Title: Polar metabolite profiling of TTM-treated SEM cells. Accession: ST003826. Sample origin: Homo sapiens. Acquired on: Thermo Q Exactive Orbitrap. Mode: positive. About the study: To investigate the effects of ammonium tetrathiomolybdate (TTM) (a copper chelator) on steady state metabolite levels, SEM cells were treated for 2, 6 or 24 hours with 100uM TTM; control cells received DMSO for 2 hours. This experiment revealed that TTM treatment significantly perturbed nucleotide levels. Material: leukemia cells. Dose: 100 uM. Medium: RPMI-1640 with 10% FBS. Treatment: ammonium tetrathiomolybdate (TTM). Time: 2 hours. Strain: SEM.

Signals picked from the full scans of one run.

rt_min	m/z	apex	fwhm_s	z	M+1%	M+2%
7.09	202.119	2.1e5	68	-	-	-
7.09	116.062	1.4e5	13	-	-	-
7.11	476.141	1.1e5	8	-	-	-
7.11	329.135	9.7e4	9	-	-	-
7.13	117.068	5.9e5	27	-	-	-
7.13	75.076	5.6e5	28	-	-	-
7.13	410.130	1.2e5	12	-	-	-
7.13	164.007	1.0e5	7	-	-	-
7.13	308.280	9.8e4	10	-	-	-
7.13	278.248	9.2e4	15	-	-	-
7.15	327.159	5.0e5	20	-	-	-
7.15	193.144	1.1e5	20	-	-	-
7.15	160.181	1.1e5	16	-	-	-
7.15	468.391	8.5e4	10	-	-	-
7.17	121.082	5.4e5	27	-	-	-
7.17	116.079	2.1e5	21	-	-	-
7.17	121.088	1.2e5	15	-	-	-
7.19	158.093	2.8e5	23	-	-	-
7.19	194.049	2.1e5	20	-	-	-
7.19	116.081	2.0e5	14	-	-	-
7.19	164.067	1.6e5	41	-	-	-
7.19	198.150	1.5e5	42	-	-	-
7.19	345.081	1.0e5	8	-	-	-
7.21	199.108	1.7e5	29	-	-	-
7.21	100.076	1.4e5	47	-	-	-
7.21	262.112	8.8e4	10	-	-	-
7.21	373.176	8.5e4	7	-	-	-
7.23	294.133	2.6e5	17	-	-	-
7.23	261.072	2.1e5	33	-	-	-
7.23	157.098	1.9e5	33	-	-	-
7.23	130.087	1.9e5	61	-	-	-
7.23	786.166	1.8e5	24	-	-	-
7.23	408.369	1.4e5	37	-	-	-
7.23	273.131	1.2e5	9	-	-	-
7.23	279.181	1.1e5	6	-	-	-
7.23	270.117	9.5e4	14	-	-	-
7.23	149.060	9.0e4	10	-	-	-
7.25	116.077	2.2e5	56	-	-	-
7.25	189.124	1.9e5	29	-	-	-
7.25	117.077	1.7e5	21	-	-	-
7.25	312.071	1.5e5	13	-	-	-
7.25	380.338	1.3e5	25	-	-	-
7.25	390.141	1.2e5	15	-	-	-
7.27	123.081	1.1e5	28	-	-	-
7.29	536.167	1.4e5	39	-	-	-
7.29	112.087	1.0e5	22	-	-	-
7.31	210.197	5.1e5	141	-	-	-
7.31	286.250	1.5e5	20	-	-	-
7.31	310.093	1.4e5	16	-	-	-
7.31	358.369	1.2e5	12	-	-	-
7.31	99.056	1.1e5	28	-	-	-
7.31	174.053	1.0e5	9	-	-	-
7.31	387.141	9.5e4	13	-	-	-
7.32	269.114	6.9e5	40	-	-	-
7.32	150.998	1.2e5	9	-	-	-
7.32	173.064	1.1e5	10	-	-	-
7.34	347.146	1.3e5	20	-	-	-
7.36	130.160	7.3e5	157	-	-	-
7.36	186.088	4.2e5	32	-	-	-
7.36	163.006	2.6e5	14	-	-	-
7.36	391.012	1.9e5	12	-	-	-
7.36	354.977	1.7e5	9	-	-	-
7.36	434.131	1.4e5	15	-	-	-
7.36	424.365	1.3e5	18	-	-	-
7.36	284.135	1.3e5	7	-	-	-
7.36	215.075	1.3e5	9	-	-	-
7.38	254.033	6.2e5	12	-	-	-
7.38	243.029	4.3e5	21	-	-	-
7.38	258.989	4.0e5	12	-	-	-
7.38	113.035	3.9e5	21	-	-	-
7.38	336.157	3.0e5	27	-	-	-
7.38	265.011	2.1e5	21	-	-	-
7.38	459.140	1.9e5	7	-	-	-
7.38	255.017	1.8e5	13	-	-	-
7.38	350.021	1.8e5	13	-	-	-
7.38	299.125	1.8e5	29	-	-	-
7.38	448.365	1.7e5	58	-	-	-
7.38	272.044	1.6e5	7	-	-	-
7.38	160.097	1.6e5	30	-	-	-
7.38	242.032	1.4e5	14	-	-	-
7.38	117.078	1.3e5	20	-	-	-
7.38	123.092	1.2e5	12	-	-	-
7.38	175.061	1.2e5	17	-	-	-
7.40	238.073	5.5e5	17	-	-	-
7.40	229.155	4.6e5	15	-	-	-
7.40	276.999	3.0e5	16	-	-	-
7.40	209.012	1.7e5	10	-	-	-
7.40	207.106	1.6e5	12	-	-	-
7.40	408.151	1.6e5	16	-	-	-
7.40	420.151	1.4e5	22	-	-	-
7.40	237.077	1.4e5	8	-	-	-
7.40	227.075	1.1e5	14	-	-	-
7.42	182.166	6.8e5	209	-	-	-
7.42	178.160	3.6e5	241	-	-	-
7.42	348.141	2.0e5	25	-	-	-
7.42	344.135	1.9e5	23	-	-	-
7.42	313.071	1.5e5	10	-	-	-
7.44	405.166	8.0e5	21	-	-	-
7.44	130.068	6.8e5	17	-	-	-
7.44	279.100	4.8e5	21	-	-	-
7.44	119.049	4.1e5	20	-	-	-
7.44	147.045	3.5e5	20	-	-	-
7.44	305.088	3.4e5	31	-	-	-
7.44	118.065	2.5e5	18	-	-	-
7.44	473.266	2.2e5	117	-	-	-
7.44	227.056	1.9e5	30	-	-	-
7.44	173.082	1.8e5	15	-	-	-
7.44	171.186	1.8e5	56	-	-	-
7.44	369.094	1.5e5	5	-	-	-
7.44	410.131	1.5e5	8	-	-	-
7.44	420.115	1.3e5	20	-	-	-
7.44	265.083	1.3e5	16	-	-	-
7.46	123.044	7.7e5	16	-	-	-
7.46	409.146	6.7e5	27	-	-	-
7.46	218.086	6.6e5	22	-	-	-
7.46	191.106	5.6e5	14	-	-	-
7.46	128.071	5.2e5	18	-	-	-
7.46	124.040	4.5e5	73	-	-	-
7.46	127.076	4.3e5	17	-	-	-
7.46	197.093	3.5e5	17	-	-	-
7.46	209.093	3.5e5	18	-	-	-
7.46	341.099	3.1e5	29	-	-	-
7.46	347.098	2.4e5	28	-	-	-
7.46	329.135	2.3e5	22	-	-	-
7.46	386.109	1.6e5	35	-	-	-
7.46	144.097	1.5e5	13	-	-	-
7.46	317.135	1.4e5	10	-	-	-
7.46	294.055	1.2e5	59	-	-	-
7.48	170.093	6.9e5	150	-	-	-
7.48	276.072	6.1e5	22	-	-	-
7.48	156.075	3.8e5	16	-	-	-
7.48	289.177	3.7e5	12	-	-	-
7.48	230.141	2.9e5	100	-	-	-
7.48	168.139	2.7e5	69	-	-	-
7.48	156.150	2.2e5	132	-	-	-
7.48	251.067	1.8e5	23	-	-	-
7.48	209.103	1.7e5	6	-	-	-
7.48	352.136	1.6e5	14	-	-	-
7.50	190.085	1.5e5	8	-	-	-
7.54	270.061	2.0e5	38	-	-	-
7.54	340.104	1.3e5	27	-	-	-
7.54	788.618	1.2e5	10	-	-	-
7.56	339.140	4.5e5	24	-	-	-
7.56	122.024	2.5e5	29	-	-	-
7.56	194.057	2.1e5	23	-	-	-
7.56	145.170	2.1e5	81	-	-	-
7.56	402.104	1.8e5	36	-	-	-
7.56	116.144	1.7e5	39	-	-	-
7.56	253.112	1.6e5	12	-	-	-
7.56	360.130	1.6e5	33	-	-	-
7.56	331.065	1.5e5	17	-	-	-
7.56	380.338	1.4e5	10	-	-	-
7.57	122.082	7.9e5	15	-	-	-
7.57	148.061	7.0e5	24	-	-	-
7.57	230.028	6.7e5	28	-	-	-
7.57	233.114	5.4e5	24	-	-	-
7.57	150.128	5.0e5	183	-	-	-
7.57	221.114	4.8e5	60	-	-	-
7.57	194.067	4.4e5	21	-	-	-
7.57	136.113	4.4e5	177	-	-	-
7.57	177.088	3.3e5	48	-	-	-
7.57	308.157	2.8e5	22	-	-	-
7.57	373.076	2.3e5	41	-	-	-
7.57	164.056	2.1e5	29	-	-	-
7.57	147.029	1.9e5	21	-	-	-
7.57	350.146	1.8e5	10	-	-	-
7.57	317.098	1.4e5	15	-	-	-
7.57	317.086	1.3e5	17	-	-	-
7.57	335.146	1.2e5	9	-	-	-
7.59	154.057	3.7e5	10	-	-	-
7.59	240.087	3.0e5	111	-	-	-
7.59	406.136	2.0e5	45	-	-	-
7.59	333.130	1.9e5	45	-	-	-
7.59	162.120	1.7e5	5	-	-	-
7.59	157.033	1.7e5	21	-	-	-
7.59	327.130	1.6e5	14	-	-	-
7.59	438.125	1.5e5	30	-	-	-
7.59	347.146	1.4e5	12	-	-	-
7.59	228.051	1.4e5	13	-	-	-
7.59	170.082	1.3e5	13	-	-	-
7.61	174.040	6.3e5	31	-	-	-
7.61	316.065	2.0e5	14	-	-	-
7.61	121.069	1.4e5	13	-	-	-
7.61	109.102	1.4e5	76	-	-	-
7.61	209.056	1.4e5	15	-	-	-
7.63	240.051	1.8e5	17	-	-	-
7.63	227.075	1.7e5	13	-	-	-
7.63	354.140	1.7e5	31	-	-	-
7.63	408.115	1.5e5	20	-	-	-
7.63	281.077	1.5e5	25	-	-	-
7.65	389.171	7.5e5	14	-	-	-
7.65	230.114	6.1e5	20	-	-	-
7.65	236.015	5.8e5	25	-	-	-
7.65	160.134	4.6e5	13	-	-	-
7.65	191.103	3.6e5	17	-	-	-
7.65	158.082	3.1e5	68	-	-	-
7.65	190.035	2.8e5	60	-	-	-
7.65	271.152	2.7e5	41	-	-	-
7.65	378.141	2.1e5	46	-	-	-
7.65	384.093	2.1e5	20	-	-	-
7.65	203.075	1.8e5	16	-	-	-
7.65	277.112	1.5e5	8	-	-	-
7.65	312.093	1.4e5	9	-	-	-
7.67	176.129	6.1e5	14	-	-	-
7.67	259.141	1.9e5	15	-	-	-
7.67	296.075	1.6e5	29	-	-	-
7.69	144.102	5.1e5	13	-	-	-
7.69	246.109	4.6e5	17	-	-	-
7.69	117.114	2.4e5	24	-	-	-
7.71	318.081	5.0e5	24	-	-	-
7.71	123.100	2.7e5	259	-	-	-
7.71	398.130	2.2e5	24	-	-	-
7.71	345.093	2.1e5	23	-	-	-
7.71	411.162	1.6e5	10	-	-	-
7.71	286.250	1.6e5	18	-	-	-
7.71	285.072	1.5e5	15	-	-	-
7.71	317.049	1.3e5	10	-	-	-
7.73	403.136	1.8e5	22	-	-	-
7.73	422.131	1.7e5	22	-	-	-
7.73	251.989	1.5e5	16	-	-	-
7.75	89.035	4.3e5	12	-	-	-
7.75	403.086	2.8e5	24	-	-	-
7.75	357.130	2.1e5	33	-	-	-
7.75	144.175	1.9e5	88	-	-	-
7.75	361.125	1.8e5	31	-	-	-
7.75	448.364	1.5e5	7	-	-	-
7.75	449.339	1.4e5	5	-	-	-
7.77	255.098	8.0e5	44	-	-	-
7.77	112.040	7.4e5	58	-	-	-
7.77	268.140	2.8e5	14	-	-	-
7.77	396.151	1.9e5	20	-	-	-
7.77	277.090	1.9e5	9	-	-	-
7.77	408.151	1.9e5	14	-	-	-
7.77	135.102	1.8e5	89	-	-	-
7.77	312.072	1.8e5	18	-	-	-
7.77	329.099	1.8e5	21	-	-	-
7.77	156.102	1.7e5	18	-	-	-
7.77	161.056	1.7e5	7	-	-	-
7.79	173.093	5.1e5	30	-	-	-
7.79	266.067	2.0e5	26	-	-	-
7.79	521.114	1.7e5	9	-	-	-
7.81	246.059	5.4e5	9	-	-	-
7.81	302.099	2.1e5	14	-	-	-
7.81	338.088	1.6e5	16	-	-	-
7.81	295.093	1.6e5	15	-	-	-
7.82	422.034	6.6e5	17	-	-	-
7.82	426.989	3.5e5	14	-	-	-
7.82	240.108	2.8e5	21	-	-	-
7.82	291.156	2.7e5	17	-	-	-
7.82	345.081	2.2e5	22	-	-	-
7.82	253.112	1.7e5	7	-	-	-
7.82	277.137	1.6e5	7	-	-	-
7.82	386.996	1.5e5	13	-	-	-
7.82	122.060	1.5e5	40	-	-	-
7.82	308.135	1.3e5	6	-	-	-
7.84	259.101	1.4e5	14	-	-	-
7.86	218.114	5.0e5	15	-	-	-
7.86	164.144	3.1e5	183	-	-	-
7.86	191.165	2.2e5	89	-	-	-
7.86	188.036	2.2e5	8	-	-	-
7.86	123.041	1.9e5	76	-	-	-
7.86	164.067	1.8e5	28	-	-	-
7.86	166.061	1.3e5	6	-	-	-
7.86	317.098	1.2e5	8	-	-	-
7.88	174.063	7.9e5	18	-	-	-
7.88	230.187	6.6e5	24	-	-	-
7.88	317.079	3.8e5	8	-	-	-
7.88	224.107	2.1e5	7	-	-	-
7.88	290.124	1.7e5	97	-	-	-
7.88	307.041	1.5e5	7	-	-	-
7.90	261.145	5.6e5	11	-	-	-
7.90	156.139	2.0e5	90	-	-	-
7.90	116.144	1.6e5	18	-	-	-
7.92	810.136	4.5e5	20	-	-	-
7.92	112.095	2.2e5	106	-	-	-
7.92	256.176	1.3e5	9	-	-	-
7.94	413.111	3.3e5	6	-	-	-
7.94	220.102	2.1e5	11	-	-	-
7.94	369.072	2.0e5	5	-	-	-
7.94	363.141	1.4e5	31	-	-	-
7.96	375.084	4.5e5	10	-	-	-
7.96	74.024	2.9e5	16	-	-	-
7.98	171.064	7.6e5	22	-	-	-
8.00	297.109	3.0e5	61	-	-	-
8.00	206.075	2.6e5	14	-	-	-
8.00	98.097	2.6e5	188	-	-	-
8.00	280.123	2.5e5	11	-	-	-
8.00	327.120	2.4e5	79	-	-	-
8.00	89.108	2.1e5	20	-	-	-
8.00	138.032	2.0e5	7	-	-	-
8.02	186.054	6.9e5	20	-	-	-
8.02	111.056	6.2e5	22	-	-	-
8.02	167.053	4.7e5	10	-	-	-
8.02	203.083	3.8e5	18	-	-	-
8.02	339.121	2.4e5	20	-	-	-
8.02	87.092	2.3e5	53	-	-	-
8.02	178.123	1.8e5	25	-	-	-
8.04	116.068	3.6e5	17	-	-	-
8.04	168.043	3.4e5	14	-	-	-
8.04	273.080	3.3e5	38	-	-	-
8.04	118.050	2.7e5	28	-	-	-
8.04	140.071	2.1e5	11	-	-	-
8.05	269.040	7.1e5	18	-	-	-
8.05	363.050	4.1e5	13	-	-	-
8.05	377.100	3.6e5	11	-	-	-
8.05	164.056	3.5e5	10	-	-	-
8.05	163.108	3.2e5	21	-	-	-
8.05	227.067	3.0e5	10	-	-	-
8.05	158.045	2.9e5	25	-	-	-
8.05	415.136	2.9e5	71	-	-	-
8.05	130.068	2.6e5	13	-	-	-
8.05	116.107	2.6e5	130	-	-	-
8.05	148.097	2.5e5	53	-	-	-
8.05	173.065	2.0e5	24	-	-	-
8.05	247.129	1.9e5	14	-	-	-
8.07	127.051	6.1e5	17	-	-	-
8.07	248.113	5.9e5	63	-	-	-
8.07	289.104	5.9e5	31	-	-	-
8.07	100.112	5.8e5	177	-	-	-
8.07	284.077	5.5e5	33	-	-	-
8.07	359.109	5.3e5	20	-	-	-
8.07	346.094	5.3e5	22	-	-	-
8.07	218.066	5.0e5	34	-	-	-
8.07	374.109	4.9e5	31	-	-	-
8.07	269.077	4.9e5	18	-	-	-
8.07	146.082	4.8e5	56	-	-	-
8.07	205.090	4.7e5	24	-	-	-
8.07	218.103	4.2e5	29	-	-	-
8.07	283.093	4.1e5	37	-	-	-
8.07	305.112	3.7e5	10	-	-	-
8.07	326.108	3.6e5	24	-	-	-
8.07	403.136	3.4e5	33	-	-	-
8.07	287.124	3.3e5	44	-	-	-
8.07	402.104	3.3e5	34	-	-	-
8.07	128.035	3.2e5	28	-	-	-
8.07	300.108	3.0e5	29	-	-	-
8.07	345.130	3.0e5	86	-	-	-
8.07	349.021	2.9e5	11	-	-	-
8.07	176.056	2.7e5	20	-	-	-
8.07	98.985	2.6e5	8	-	-	-
8.07	400.126	2.5e5	49	-	-	-
8.07	236.113	2.0e5	9	-	-	-
8.09	235.093	8.3e5	21	-	-	-
8.09	301.104	8.2e5	41	-	-	-
8.09	362.109	8.0e5	36	-	-	-
8.09	303.119	8.0e5	23	-	-	-
8.09	344.099	7.5e5	20	-	-	-
8.09	256.046	6.9e5	46	-	-	-
8.09	314.088	6.8e5	39	-	-	-
8.09	245.114	6.7e5	31	-	-	-
8.09	216.051	6.4e5	31	-	-	-
8.09	343.114	6.4e5	29	-	-	-
8.09	275.088	6.4e5	54	-	-	-
8.09	221.066	6.1e5	13	-	-	-
8.09	300.072	6.1e5	25	-	-	-
8.09	305.099	5.3e5	23	-	-	-
8.09	348.130	5.3e5	28	-	-	-
8.09	315.119	5.3e5	26	-	-	-
8.09	241.082	5.0e5	77	-	-	-
8.09	138.055	4.6e5	63	-	-	-
8.09	281.068	4.5e5	24	-	-	-
8.09	208.046	4.2e5	15	-	-	-
8.09	173.021	4.2e5	11	-	-	-
8.09	319.114	4.2e5	30	-	-	-
8.09	233.066	4.1e5	21	-	-	-
8.09	296.098	4.0e5	25	-	-	-
8.09	335.109	3.9e5	25	-	-	-
8.09	206.066	3.9e5	33	-	-	-
8.09	306.083	3.9e5	32	-	-	-
8.09	258.061	3.8e5	16	-	-	-
8.09	288.072	3.6e5	54	-	-	-
8.09	414.998	3.1e5	23	-	-	-
8.09	270.061	3.1e5	30	-	-	-
8.09	342.083	3.0e5	46	-	-	-
8.09	386.109	3.0e5	31	-	-	-
8.09	282.061	2.8e5	15	-	-	-
8.09	188.056	2.7e5	32	-	-	-
8.09	158.093	2.7e5	39	-	-	-
8.09	378.140	2.6e5	38	-	-	-
8.09	312.072	2.5e5	34	-	-	-
8.09	168.077	2.2e5	14	-	-	-
8.09	193.134	1.8e5	11	-	-	-
8.11	179.082	4.9e5	63	-	-	-
8.11	193.082	4.1e5	17	-	-	-
8.11	330.082	3.7e5	36	-	-	-
8.11	406.135	3.2e5	39	-	-	-
8.11	295.052	2.9e5	17	-	-	-
8.11	296.077	2.7e5	40	-	-	-
8.11	207.098	2.3e5	45	-	-	-
8.11	315.038	1.9e5	9	-	-	-
8.13	194.118	8.2e5	198	-	-	-
8.13	324.093	7.2e5	37	-	-	-
8.13	297.028	6.7e5	11	-	-	-
8.13	141.139	5.9e5	328	-	-	-
8.13	175.072	5.0e5	14	-	-	-
8.13	398.073	4.1e5	13	-	-	-
8.13	333.082	4.0e5	38	-	-	-
8.13	223.027	4.0e5	7	-	-	-
8.13	388.125	3.7e5	24	-	-	-
8.13	410.043	3.5e5	15	-	-	-
